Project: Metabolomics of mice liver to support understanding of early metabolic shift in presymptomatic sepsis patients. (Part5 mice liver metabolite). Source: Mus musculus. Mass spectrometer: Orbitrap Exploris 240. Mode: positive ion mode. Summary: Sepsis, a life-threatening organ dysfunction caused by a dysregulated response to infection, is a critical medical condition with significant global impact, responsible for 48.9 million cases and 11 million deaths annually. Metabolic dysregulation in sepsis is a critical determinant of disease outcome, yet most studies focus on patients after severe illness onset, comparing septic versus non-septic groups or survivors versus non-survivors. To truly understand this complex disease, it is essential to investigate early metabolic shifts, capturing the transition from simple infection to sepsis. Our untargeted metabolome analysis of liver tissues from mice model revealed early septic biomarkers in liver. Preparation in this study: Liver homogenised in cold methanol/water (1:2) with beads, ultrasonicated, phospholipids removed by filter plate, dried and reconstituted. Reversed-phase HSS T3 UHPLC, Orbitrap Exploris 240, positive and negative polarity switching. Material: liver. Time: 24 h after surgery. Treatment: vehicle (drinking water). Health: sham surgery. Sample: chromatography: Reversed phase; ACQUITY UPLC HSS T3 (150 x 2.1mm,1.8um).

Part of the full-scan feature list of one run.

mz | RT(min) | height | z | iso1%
272.258 | 8.36 | 3.3e5 | - | -
964.586 | 8.36 | 3.3e5 | - | -
460.781 | 8.36 | 2.1e5 | - | -
438.769 | 8.36 | 1.7e5 | - | -
226.141 | 8.36 | 1.4e5 | - | -
288.922 | 8.36 | 1.4e5 | - | -
366.865 | 8.36 | 1.2e5 | - | -
252.997 | 8.36 | 1.1e5 | - | -
878.401 | 8.36 | 1.1e5 | - | -
368.425 | 8.36 | 1.0e5 | - | -
876.532 | 8.37 | 9.1e5 | 1 | 50
175.096 | 8.37 | 8.3e5 | - | -
403.257 | 8.37 | 6.0e5 | - | -
101.023 | 8.37 | 4.6e5 | - | -
119.034 | 8.37 | 4.4e5 | - | -
269.173 | 8.37 | 3.6e5 | - | -
307.248 | 8.37 | 2.7e5 | - | -
416.756 | 8.37 | 2.4e5 | - | -
392.243 | 8.37 | 2.1e5 | - | -
115.039 | 8.37 | 2.1e5 | - | -
444.807 | 8.37 | 1.0e5 | - | -
299.258 | 8.37 | 8.7e4 | - | -
297.204 | 8.38 | 5.8e5 | - | -
211.169 | 8.38 | 4.4e5 | - | -
436.270 | 8.38 | 3.9e5 | - | -
157.086 | 8.38 | 1.8e5 | - | -
358.222 | 8.38 | 1.7e5 | - | -
295.226 | 8.38 | 1.2e5 | - | -
97.101 | 8.38 | 1.1e5 | - | -
512.795 | 8.38 | 1.1e5 | - | -
281.174 | 8.38 | 1.0e5 | - | -
249.206 | 8.38 | 9.5e4 | - | -
524.322 | 8.39 | 1.0e6 | 1 | 32
480.296 | 8.39 | 6.2e5 | - | -
476.307 | 8.39 | 1.1e5 | - | -
367.257 | 8.40 | 4.4e5 | - | -
413.266 | 8.40 | 1.1e5 | - | -
99.080 | 8.40 | 8.7e4 | - | -
255.158 | 8.40 | 8.4e4 | - | -
298.201 | 8.41 | 1.8e5 | - | -
